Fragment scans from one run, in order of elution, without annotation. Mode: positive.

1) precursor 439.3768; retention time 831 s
{"msms": [[95.085,1.68],[169.985,1.65],[177.164,1.71],[191.108,1.56],[211.145,1.62],[237.180,1.68],[257.233,1.74],[285.301,1.62],[304.982,1.77],[315.166,1.89],[325.236,1.68],[378.305,1.71],[383.231,1.56],[393.226,1.77],[398.302,1.53],[399.148,1.92],[401.018,1.92],[420.333,1.74],[422.350,4.11],[423.357,1.77],[437.335,3.66],[439.375,100.00]]}

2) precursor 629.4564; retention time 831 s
{"msms": [[116.057,10.58],[136.113,21.58],[150.127,100.00],[151.130,20.62],[174.083,13.51],[253.214,10.86],[254.066,10.17],[283.166,11.98],[313.208,10.86],[324.201,13.09],[345.202,11.42],[357.205,10.58],[359.223,10.44],[560.499,83.54],[561.503,14.76],[573.453,19.23],[585.417,12.67],[587.487,12.67],[626.575,23.54],[627.439,71.29],[627.542,16.58],[629.452,86.62]]}

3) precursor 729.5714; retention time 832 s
{"msms": [[136.113,37.21],[150.128,100.00],[172.117,18.32],[184.074,76.51],[217.102,11.83],[272.109,12.98],[323.144,12.40],[429.263,25.20],[431.220,23.28],[478.243,12.21],[495.339,13.55],[561.524,12.98],[589.556,34.35],[590.553,13.55],[611.490,15.45],[685.433,14.88],[686.442,16.98],[726.557,11.83],[727.475,43.31],[727.583,28.81],[727.636,13.55],[729.565,93.12]]}

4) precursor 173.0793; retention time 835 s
{"msms": [[120.082,4.24],[132.065,7.47],[145.083,7.30],[156.073,7.47],[159.095,17.82],[173.078,100.00]]}

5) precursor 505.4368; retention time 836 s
{"msms": [[150.127,24.73],[172.112,15.14],[230.101,8.42],[256.311,9.74],[270.326,8.95],[280.145,10.39],[310.309,9.08],[320.007,8.55],[377.232,8.42],[418.281,17.63],[419.287,9.61],[461.338,40.53],[462.343,20.92],[463.355,100.00],[464.357,25.27],[465.370,43.02],[466.372,15.14],[467.327,12.77],[502.281,16.71],[502.440,13.68],[503.417,32.23],[505.434,86.43]]}

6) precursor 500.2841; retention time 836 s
{"msms": [[136.110,11.98],[185.121,11.27],[226.952,73.09],[241.113,12.85],[310.310,17.79],[311.309,21.84],[328.204,11.27],[418.284,21.66],[419.294,24.13],[456.418,12.50],[457.351,18.32],[459.321,29.94],[460.326,17.62],[461.339,100.00],[462.338,37.69],[463.355,32.23],[496.474,10.92],[497.381,21.49],[497.572,21.66],[498.409,25.71],[498.495,14.44],[500.283,98.31]]}

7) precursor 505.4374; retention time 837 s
{"msms": [[150.126,13.95],[159.079,9.21],[227.104,8.03],[270.313,13.16],[318.004,10.27],[397.353,8.03],[419.309,8.03],[421.377,9.61],[461.338,11.32],[462.340,40.80],[463.354,100.00],[464.361,29.74],[465.146,11.05],[465.371,46.31],[466.374,22.50],[467.330,10.27],[502.425,10.66],[502.492,10.27],[503.321,9.21],[503.388,13.55],[503.420,34.59],[505.442,53.03]]}

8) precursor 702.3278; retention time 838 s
{"msms": [[125.002,18.21],[136.114,61.72],[150.127,100.00],[151.130,26.71],[158.970,16.60],[173.080,13.35],[184.070,27.12],[217.092,13.77],[226.950,17.61],[310.122,26.93],[342.098,74.90],[343.096,16.60],[451.271,15.78],[481.259,13.35],[563.553,17.61],[631.433,13.35],[683.529,13.77],[699.516,22.67],[700.331,14.37],[700.466,21.25],[700.681,32.40],[702.323,62.94]]}

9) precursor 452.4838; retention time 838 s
{"msms": [[109.105,11.01],[157.109,7.54],[158.164,11.77],[184.069,7.09],[218.061,7.39],[228.232,9.35],[229.235,9.20],[256.264,9.50],[268.301,8.75],[284.086,8.45],[284.341,9.05],[359.027,7.24],[359.242,9.35],[370.260,7.69],[382.295,7.09],[407.265,7.54],[413.323,7.24],[437.328,7.84],[449.376,6.94],[450.348,17.94],[450.406,13.57],[452.482,100.00]]}

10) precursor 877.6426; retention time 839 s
{"msms": [[150.131,17.07],[156.133,5.90],[157.124,9.74],[217.105,6.52],[226.950,5.72],[333.213,5.63],[349.955,6.08],[353.239,5.72],[471.109,12.15],[473.109,10.19],[498.423,5.90],[510.433,5.45],[540.286,5.54],[583.379,5.99],[837.625,5.27],[843.567,11.17],[874.570,5.27],[875.267,5.54],[875.611,5.81],[875.658,7.95],[875.724,10.46],[877.637,100.00]]}

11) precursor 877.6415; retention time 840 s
{"msms": [[116.050,6.24],[117.049,6.14],[150.127,27.91],[165.088,6.95],[172.117,7.05],[217.102,10.07],[279.227,7.55],[311.938,6.04],[312.138,6.74],[367.169,6.34],[459.319,6.54],[471.108,12.38],[473.108,7.15],[481.263,6.45],[526.356,6.14],[592.461,6.45],[671.935,6.04],[764.509,8.36],[874.666,9.47],[874.783,6.85],[875.621,8.46],[877.634,100.00]]}

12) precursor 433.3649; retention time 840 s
{"msms": [[116.056,15.03],[150.127,12.78],[158.961,26.46],[167.992,25.34],[168.990,15.03],[191.179,10.76],[195.117,10.09],[196.111,11.88],[226.948,32.06],[227.095,13.00],[265.152,10.31],[271.247,9.64],[287.265,10.31],[299.082,13.45],[321.244,13.67],[338.172,9.86],[365.302,12.11],[374.350,9.86],[393.337,10.09],[394.459,12.56],[431.335,40.14],[433.359,100.00]]}

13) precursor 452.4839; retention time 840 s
{"msms": [[145.018,9.06],[196.080,7.44],[201.202,8.12],[226.955,6.90],[241.187,6.77],[255.125,8.12],[256.262,10.55],[269.107,6.49],[352.211,6.23],[368.986,6.09],[381.344,6.49],[405.311,7.98],[407.323,7.31],[408.334,6.09],[409.347,6.63],[418.360,9.47],[430.157,6.90],[432.890,6.63],[449.342,6.23],[450.283,6.77],[450.331,11.64],[452.480,100.00]]}

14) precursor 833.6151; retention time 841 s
{"msms": [[130.158,6.93],[150.129,7.82],[151.133,4.36],[172.117,4.57],[184.075,5.47],[217.107,4.50],[283.258,4.78],[313.177,4.50],[612.612,4.85],[652.605,5.47],[666.473,4.99],[770.923,6.02],[773.533,5.54],[794.459,5.12],[829.546,8.17],[829.688,8.65],[830.564,5.68],[830.648,7.62],[830.689,4.57],[831.469,5.75],[831.616,10.53],[833.612,100.00]]}

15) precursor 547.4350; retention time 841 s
{"msms": [[136.112,18.24],[150.127,86.77],[158.079,21.47],[164.149,17.05],[244.148,17.94],[260.080,32.35],[282.277,24.41],[283.285,29.42],[287.244,19.70],[290.180,17.05],[294.314,17.65],[298.347,16.76],[357.332,17.05],[487.405,17.65],[502.435,20.89],[505.432,20.29],[509.005,18.82],[544.472,18.24],[545.363,18.53],[545.379,28.25],[545.484,34.11],[547.431,100.00]]}

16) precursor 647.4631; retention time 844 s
{"msms": [[150.127,100.00],[151.131,14.90],[152.140,9.68],[156.138,11.98],[172.114,31.18],[283.183,10.14],[297.191,12.90],[359.214,57.28],[360.212,20.74],[361.237,13.37],[527.415,11.06],[528.412,11.98],[588.540,14.59],[589.528,13.51],[603.459,10.75],[644.440,17.36],[644.522,12.29],[644.612,22.73],[645.449,66.36],[645.495,39.01],[645.607,25.34],[647.458,33.50]]}

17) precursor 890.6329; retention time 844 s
{"msms": [[137.115,8.82],[150.126,22.52],[151.125,7.87],[219.108,8.41],[247.249,8.82],[295.184,8.41],[313.215,8.01],[327.231,10.72],[417.286,7.73],[465.107,8.55],[471.114,11.54],[513.783,8.14],[629.448,7.87],[707.705,7.73],[822.641,100.00],[823.642,42.19],[824.649,29.59],[825.556,8.41],[825.653,8.41],[887.634,11.40],[887.680,16.02],[888.678,10.31]]}

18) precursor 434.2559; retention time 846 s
{"msms": [[135.004,9.90],[145.104,11.43],[146.060,13.13],[150.122,7.68],[151.145,10.92],[156.140,12.62],[167.993,100.00],[168.995,8.87],[169.989,19.63],[176.087,10.75],[193.162,7.68],[213.163,8.36],[226.954,11.09],[255.210,8.02],[403.326,7.51],[404.310,10.58],[404.342,7.68],[427.684,9.22],[431.338,8.36],[432.266,8.53],[432.354,30.88],[434.252,69.63]]}

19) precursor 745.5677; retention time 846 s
{"msms": [[145.009,3.53],[146.990,3.90],[150.128,27.64],[151.132,5.45],[157.147,3.47],[164.146,3.63],[172.113,5.13],[220.087,3.79],[340.199,3.85],[341.155,3.58],[433.006,3.53],[538.427,3.69],[625.543,4.12],[685.559,4.49],[685.584,3.79],[689.514,3.63],[742.546,4.06],[742.666,4.12],[743.506,14.86],[743.670,4.38],[744.007,6.52],[745.561,100.00]]}

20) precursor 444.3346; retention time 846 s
{"msms": [[116.052,13.26],[117.070,16.58],[118.045,14.64],[150.126,15.20],[172.115,34.81],[196.119,14.64],[214.070,15.47],[224.143,37.57],[270.971,14.37],[271.243,15.20],[272.237,15.20],[280.108,14.64],[281.216,18.79],[282.222,18.24],[401.028,30.10],[402.034,18.24],[407.378,16.85],[426.380,13.81],[441.449,14.37],[442.345,23.75],[442.447,26.51],[444.333,100.00]]}

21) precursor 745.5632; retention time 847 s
{"msms": [[116.051,3.99],[150.127,29.05],[151.135,3.87],[172.115,8.44],[173.076,5.20],[311.293,7.74],[321.236,5.37],[389.027,4.28],[516.290,3.75],[568.486,5.49],[626.563,4.28],[660.464,3.87],[674.620,5.43],[685.564,6.24],[687.518,3.93],[705.458,3.81],[707.414,4.79],[743.295,6.87],[743.494,6.47],[743.553,4.74],[743.608,4.68],[745.556,100.00]]}

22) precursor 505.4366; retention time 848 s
{"msms": [[136.126,1.14],[163.148,1.77],[167.999,1.19],[196.130,1.59],[272.253,1.12],[304.249,1.14],[310.308,5.99],[311.316,1.54],[461.341,1.29],[462.337,1.59],[463.351,4.75],[464.109,1.72],[464.357,3.30],[465.368,5.36],[466.200,1.22],[466.372,1.35],[467.331,1.50],[467.393,1.34],[502.338,1.68],[502.497,1.17],[503.423,2.89],[505.434,100.00]]}

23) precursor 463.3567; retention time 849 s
{"msms": [[83.949,6.26],[135.120,6.15],[137.136,8.82],[139.131,7.07],[167.993,6.38],[169.964,6.84],[177.053,5.80],[195.059,6.03],[221.131,6.15],[225.031,6.73],[226.956,6.49],[228.023,5.92],[242.280,7.07],[280.135,5.92],[389.282,5.69],[421.338,5.57],[422.343,14.15],[460.294,7.19],[460.390,7.19],[461.335,23.67],[461.388,18.21],[463.352,100.00]]}

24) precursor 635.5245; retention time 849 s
{"msms": [[150.128,100.00],[151.130,24.78],[310.316,14.77],[311.300,17.27],[348.220,13.51],[401.222,10.14],[415.242,11.89],[417.251,30.42],[417.288,11.39],[432.284,11.89],[566.307,10.51],[591.483,10.26],[595.303,11.01],[595.433,15.39],[595.481,12.39],[597.455,9.89],[599.485,9.64],[620.340,9.76],[632.464,18.52],[633.479,60.06],[633.617,24.28],[635.520,97.85]]}

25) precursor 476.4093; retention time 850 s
{"msms": [[116.052,13.18],[135.001,24.22],[147.029,15.83],[148.109,15.34],[156.140,13.43],[168.001,28.05],[173.087,16.78],[195.059,15.83],[248.239,13.90],[270.974,22.06],[310.309,16.55],[416.307,12.71],[433.279,20.14],[434.345,16.06],[438.369,15.11],[451.334,12.71],[458.423,14.62],[473.090,13.18],[473.399,18.47],[474.111,29.25],[474.409,42.92],[476.411,100.00]]}

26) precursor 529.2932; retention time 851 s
{"msms": [[107.090,15.58],[150.128,13.55],[214.065,16.03],[226.953,18.05],[239.145,15.58],[285.261,15.12],[310.309,100.00],[311.318,25.05],[362.158,39.97],[363.160,31.37],[463.351,30.69],[483.456,18.05],[485.244,15.80],[487.395,14.67],[489.400,25.29],[491.334,15.34],[491.420,16.25],[526.436,26.42],[526.534,31.15],[527.425,44.02],[527.490,17.60],[527.530,29.13]]}

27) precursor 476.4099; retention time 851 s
{"msms": [[99.046,11.13],[135.002,19.26],[148.015,10.70],[150.048,8.42],[174.115,9.84],[177.164,8.98],[188.147,8.42],[270.978,8.98],[288.024,7.84],[295.137,7.70],[310.311,11.27],[332.240,9.13],[428.244,12.41],[433.351,11.84],[434.357,8.13],[435.336,10.70],[458.372,9.84],[473.402,11.84],[474.099,11.27],[474.335,8.28],[474.409,13.98],[476.410,100.00]]}

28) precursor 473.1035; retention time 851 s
{"msms": [[117.055,10.52],[129.990,12.07],[135.003,28.10],[147.113,9.83],[158.966,10.17],[172.114,22.41],[174.122,10.52],[190.120,11.04],[200.953,17.93],[236.065,10.52],[236.237,10.00],[269.960,11.72],[431.321,29.83],[433.343,15.69],[470.348,19.14],[470.379,12.41],[471.104,100.00],[471.191,10.69],[471.252,12.07],[471.364,42.92],[471.488,14.66],[473.105,72.75]]}

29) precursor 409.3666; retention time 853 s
{"msms": [[109.101,5.23],[135.002,5.08],[167.179,4.48],[187.148,4.71],[188.158,4.41],[199.975,4.78],[215.178,4.41],[216.925,7.18],[227.178,6.88],[241.187,4.86],[255.216,7.77],[256.056,4.78],[283.239,10.02],[313.324,4.48],[361.152,5.46],[367.217,5.16],[391.330,4.48],[393.352,6.05],[406.354,8.22],[407.176,8.00],[407.333,12.18],[409.363,100.00]]}

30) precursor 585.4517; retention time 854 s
{"msms": [[95.083,2.05],[105.067,2.09],[111.026,2.44],[135.104,2.40],[150.127,21.37],[151.131,2.61],[151.929,2.54],[152.135,2.33],[173.076,2.12],[178.161,2.09],[253.877,2.05],[291.021,2.09],[310.307,5.78],[529.377,3.66],[530.393,2.82],[541.439,3.03],[582.450,5.18],[582.611,2.26],[583.433,12.32],[583.478,4.39],[583.606,3.69],[585.449,100.00]]}

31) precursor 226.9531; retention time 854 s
{"msms": [[44.936,29.08],[111.116,46.36],[130.163,57.24],[143.956,56.37],[153.141,54.52],[158.967,100.00],[167.145,52.72],[170.117,41.81],[184.206,46.36],[185.208,31.80],[197.118,56.37],[198.111,64.53],[209.224,30.90],[212.121,38.17]]}

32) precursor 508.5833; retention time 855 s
{"msms": [[138.109,5.40],[172.115,16.02],[199.188,6.07],[256.302,8.44],[257.299,5.59],[263.085,12.32],[343.208,5.59],[399.395,5.88],[464.354,7.20],[464.528,8.81],[465.371,9.10],[466.373,7.77],[467.326,8.25],[468.186,8.81],[468.336,8.44],[469.347,14.70],[471.362,7.49],[505.439,14.40],[505.451,14.03],[506.368,10.52],[506.469,41.14],[508.579,100.00]]}

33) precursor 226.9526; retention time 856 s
{"msms": [[90.978,86.15],[97.103,93.80],[110.105,90.74],[166.164,83.09],[170.159,84.62],[173.113,86.15],[185.105,100.00],[186.956,58.45],[195.097,78.42],[196.111,73.83],[210.120,52.30],[225.129,87.68]]}

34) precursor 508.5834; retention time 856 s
{"msms": [[91.054,4.66],[122.097,5.27],[172.119,4.51],[211.148,4.43],[240.235,4.58],[254.283,4.43],[268.273,5.80],[270.277,4.35],[316.241,4.74],[464.520,5.12],[465.367,7.41],[469.345,8.48],[470.184,5.19],[470.358,6.49],[471.351,4.74],[492.443,4.43],[505.368,5.35],[505.442,17.49],[506.334,4.66],[506.373,8.78],[506.471,28.74],[508.580,100.00]]}

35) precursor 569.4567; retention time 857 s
{"msms": [[150.128,33.03],[151.135,12.08],[282.277,35.62],[283.288,26.44],[300.287,17.37],[310.309,33.54],[311.311,17.86],[328.323,18.26],[329.323,11.88],[430.913,14.17],[527.383,9.68],[527.424,14.58],[528.419,9.08],[529.437,12.48],[566.433,12.18],[566.567,20.06],[567.379,8.69],[567.415,22.25],[567.434,13.67],[567.466,17.57],[567.567,15.27],[569.453,100.00]]}

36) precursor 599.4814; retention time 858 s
{"msms": [[132.088,6.67],[150.127,67.33],[151.130,10.92],[161.103,6.47],[164.144,10.31],[200.948,6.67],[321.233,6.57],[391.182,12.03],[393.195,6.47],[414.413,6.67],[556.447,7.68],[557.428,8.59],[557.470,8.29],[558.492,7.28],[596.381,6.98],[596.455,7.79],[596.520,7.48],[596.604,7.48],[596.642,7.89],[597.464,88.09],[597.529,12.34],[599.477,100.00]]}

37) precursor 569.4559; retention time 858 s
{"msms": [[150.127,68.36],[226.952,15.17],[282.280,16.64],[283.281,30.35],[300.288,16.97],[310.313,48.12],[311.314,20.07],[328.321,11.25],[335.229,11.25],[362.930,11.74],[366.136,16.31],[527.426,20.23],[529.431,17.13],[531.366,14.03],[566.336,11.74],[566.555,15.82],[567.392,17.30],[567.421,19.74],[567.474,25.44],[567.510,13.71],[567.571,23.66],[569.452,100.00]]}

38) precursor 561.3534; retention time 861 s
{"msms": [[136.111,9.91],[150.126,63.53],[164.147,8.45],[215.173,8.08],[216.140,8.08],[274.267,8.08],[310.310,49.07],[311.317,13.95],[372.229,34.64],[373.229,15.42],[374.229,17.99],[493.404,8.20],[505.445,8.45],[518.446,10.41],[519.470,9.79],[522.308,8.08],[558.561,9.91],[559.398,19.46],[559.436,18.48],[559.494,31.57],[559.568,11.38],[561.351,100.00]]}

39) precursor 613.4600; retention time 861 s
{"msms": [[150.128,65.38],[151.132,14.16],[156.136,11.62],[164.143,11.38],[282.282,10.29],[312.327,37.65],[313.332,10.41],[343.219,12.23],[355.067,9.69],[572.478,10.17],[593.569,13.81],[595.453,13.81],[598.469,12.35],[610.431,12.59],[610.603,11.74],[610.639,14.16],[611.446,75.78],[611.508,27.95],[611.516,29.66],[611.534,15.86],[611.589,14.28],[613.457,100.00]]}

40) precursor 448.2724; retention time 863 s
{"msms": [[105.067,4.43],[124.025,4.59],[135.015,5.08],[137.136,3.85],[149.128,3.93],[150.124,4.59],[158.971,7.29],[167.994,54.59],[168.996,4.51],[169.990,4.35],[177.076,5.74],[225.147,5.16],[226.953,4.59],[234.116,4.10],[280.205,4.26],[403.342,4.43],[425.152,4.67],[430.355,4.43],[445.409,8.61],[446.324,5.33],[446.373,14.10],[448.270,100.00]]}

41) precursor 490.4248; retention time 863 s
{"msms": [[150.129,13.66],[158.971,18.30],[160.074,14.88],[172.110,17.08],[178.137,15.37],[189.171,16.59],[194.009,13.90],[206.115,16.83],[226.949,21.22],[242.283,15.37],[270.315,15.61],[270.974,16.10],[340.291,14.39],[447.217,15.61],[447.389,15.61],[448.361,17.32],[449.368,41.94],[461.329,14.15],[487.399,13.66],[488.421,23.41],[488.797,15.61],[490.425,100.00]]}

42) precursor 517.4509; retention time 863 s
{"msms": [[147.079,20.00],[149.136,23.45],[167.990,20.35],[187.966,20.00],[226.247,20.35],[283.262,34.47],[284.276,22.07],[297.253,19.65],[304.201,20.35],[312.997,19.65],[381.305,23.11],[452.955,21.03],[473.367,36.21],[474.374,20.69],[475.355,20.35],[475.448,19.65],[477.364,24.83],[477.415,29.66],[479.392,25.51],[514.438,28.96],[515.442,73.78],[517.458,100.00]]}

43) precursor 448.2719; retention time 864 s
{"msms": [[97.009,5.44],[123.117,5.06],[132.991,5.91],[142.943,5.06],[167.994,67.77],[168.999,11.71],[169.990,7.31],[175.151,5.06],[196.122,5.34],[249.149,5.15],[301.275,5.72],[319.231,5.34],[322.254,4.97],[333.108,5.53],[403.362,6.19],[408.331,7.40],[421.038,5.25],[430.372,6.09],[445.343,12.37],[446.297,9.94],[446.376,12.09],[448.271,100.00]]}

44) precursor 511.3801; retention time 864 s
{"msms": [[110.105,9.28],[159.124,9.14],[172.117,9.82],[196.108,10.23],[199.177,12.28],[213.024,9.28],[256.292,9.28],[283.258,15.69],[284.321,12.68],[468.341,13.10],[469.348,24.28],[470.351,14.32],[471.110,11.87],[471.362,21.56],[473.099,13.78],[508.485,18.96],[508.536,18.69],[508.582,76.95],[509.370,10.91],[509.491,19.92],[509.584,100.00],[511.380,72.71]]}

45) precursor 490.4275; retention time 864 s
{"msms": [[109.103,40.12],[116.050,32.21],[135.016,36.18],[135.118,31.65],[161.133,31.09],[167.994,54.25],[172.117,36.18],[175.056,32.78],[216.922,48.61],[217.923,31.65],[228.275,32.78],[247.192,32.21],[252.139,33.34],[264.180,31.09],[270.287,36.18],[270.317,32.21],[357.889,35.05],[361.153,32.78],[447.358,31.09],[488.337,45.23],[488.412,100.00],[488.595,40.12]]}

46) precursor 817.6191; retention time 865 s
{"msms": [[116.055,9.45],[134.998,17.00],[136.113,10.08],[150.127,63.33],[184.073,43.95],[226.954,12.60],[260.072,10.39],[325.190,9.77],[428.359,10.08],[474.933,10.08],[535.324,10.71],[535.411,10.71],[561.397,13.07],[608.888,10.08],[735.649,10.55],[814.559,14.65],[814.681,12.92],[815.070,10.24],[815.493,9.45],[815.599,17.00],[815.639,18.90],[817.612,100.00]]}

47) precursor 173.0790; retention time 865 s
{"msms": [[134.093,8.76],[135.111,6.88],[144.080,10.02],[145.076,6.10],[146.082,4.69],[155.075,6.41],[156.068,6.10],[159.107,7.67],[173.077,100.00]]}

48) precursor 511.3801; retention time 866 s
{"msms": [[133.067,11.66],[172.169,13.48],[190.906,11.47],[201.162,12.76],[212.108,16.39],[254.247,12.57],[269.241,12.02],[282.274,11.66],[283.283,11.29],[310.305,15.11],[445.439,15.48],[467.387,11.84],[470.348,17.85],[471.364,21.68],[472.358,16.21],[508.402,14.94],[508.485,30.42],[508.578,100.00],[509.393,11.66],[509.483,32.59],[509.586,55.57],[511.380,39.89]]}

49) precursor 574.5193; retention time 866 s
{"msms": [[136.115,8.53],[137.121,8.53],[144.056,6.82],[150.127,100.00],[151.129,16.27],[165.142,6.82],[167.996,7.73],[172.109,7.51],[176.076,7.62],[241.147,6.94],[243.961,6.82],[305.041,15.81],[348.297,7.40],[432.401,7.28],[505.431,8.53],[531.438,7.51],[571.429,12.74],[571.490,11.72],[572.371,12.74],[572.427,14.67],[572.517,17.30],[574.515,68.60]]}

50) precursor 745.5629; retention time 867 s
{"msms": [[116.056,12.16],[150.127,100.00],[151.131,31.05],[158.967,9.30],[167.977,14.03],[172.116,36.91],[194.112,9.58],[226.953,9.44],[318.013,9.44],[356.313,9.30],[384.147,32.62],[385.150,12.45],[421.324,9.30],[535.375,10.16],[603.523,18.60],[604.537,10.30],[705.488,9.73],[742.222,10.59],[742.550,10.59],[743.557,12.30],[743.640,11.02],[745.559,76.95]]}

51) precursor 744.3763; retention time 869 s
{"msms": [[123.118,9.56],[134.104,8.89],[135.003,10.67],[136.112,15.66],[150.128,100.00],[151.129,28.34],[156.140,15.11],[184.072,9.89],[210.090,19.34],[212.107,24.00],[226.223,9.44],[270.984,9.22],[352.176,27.56],[353.180,10.67],[384.146,80.13],[385.148,23.56],[474.940,14.55],[507.300,14.66],[603.537,23.33],[604.533,17.66],[742.624,12.45],[744.372,93.80]]}

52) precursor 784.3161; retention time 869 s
{"msms": [[116.050,21.42],[150.128,84.33],[156.139,28.37],[172.115,32.54],[184.073,100.00],[217.107,19.64],[328.180,28.17],[329.185,25.00],[359.217,15.48],[423.151,32.93],[485.322,55.57],[486.328,30.96],[504.247,20.04],[517.294,28.76],[595.189,27.39],[596.189,18.65],[597.187,23.01],[628.254,22.02],[781.569,28.17],[782.567,63.28],[782.649,17.66],[784.314,89.70]]}

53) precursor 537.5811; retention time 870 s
{"msms": [[130.156,13.49],[184.140,11.87],[200.949,17.09],[234.228,10.97],[265.967,11.51],[284.293,21.94],[307.022,11.51],[312.293,11.87],[401.933,11.15],[469.918,17.80],[473.102,16.37],[495.349,15.11],[496.364,15.11],[497.378,14.38],[499.223,11.15],[499.391,13.31],[518.477,15.11],[534.487,24.28],[535.291,13.31],[535.401,16.00],[535.490,13.67],[537.577,100.00]]}

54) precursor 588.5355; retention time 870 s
{"msms": [[121.101,5.22],[135.109,5.88],[136.113,11.57],[143.088,6.44],[150.127,100.00],[151.130,10.82],[164.141,5.32],[184.069,5.41],[293.126,6.34],[336.922,6.25],[381.912,5.69],[522.368,5.50],[545.406,6.44],[546.353,6.34],[551.361,5.60],[551.431,6.06],[568.445,5.50],[585.397,8.49],[586.055,7.84],[586.468,7.09],[586.529,15.49],[588.538,30.22]]}

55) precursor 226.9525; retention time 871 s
{"msms": [[90.978,22.74],[98.106,55.47],[114.959,47.29],[115.092,45.48],[129.986,54.55],[155.972,30.90],[158.964,100.00],[160.947,27.28],[166.067,41.82],[167.149,33.64],[168.074,29.09],[182.080,42.74],[184.208,92.74],[185.098,32.75],[185.211,37.27],[186.212,60.92],[196.103,20.91],[200.123,37.27],[209.176,49.11],[225.142,89.11],[225.187,49.11]]}

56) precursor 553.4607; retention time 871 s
{"msms": [[138.117,4.90],[150.131,13.10],[226.950,4.59],[254.063,4.90],[266.279,4.98],[282.283,6.59],[298.348,7.43],[361.215,5.28],[420.889,6.89],[485.352,5.21],[510.496,5.90],[511.402,5.51],[513.403,6.43],[515.430,4.90],[534.525,6.35],[550.451,8.58],[550.629,39.82],[551.362,7.28],[551.437,7.04],[551.537,10.49],[551.632,31.32],[553.460,100.00]]}

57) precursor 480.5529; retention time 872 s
{"msms": [[135.001,10.58],[135.114,9.58],[150.137,11.18],[151.129,10.58],[174.129,13.57],[176.149,10.18],[186.892,11.38],[216.923,10.18],[230.247,9.98],[252.178,10.98],[258.270,10.38],[278.195,9.98],[284.913,12.18],[298.268,9.78],[312.024,10.18],[430.915,11.58],[439.139,23.55],[459.312,10.18],[477.417,11.98],[478.330,10.58],[478.431,13.17],[480.552,100.00]]}

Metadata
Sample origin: Streptococcus infantis
Acquired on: maXis
This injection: material: biofilm extract
Dataset: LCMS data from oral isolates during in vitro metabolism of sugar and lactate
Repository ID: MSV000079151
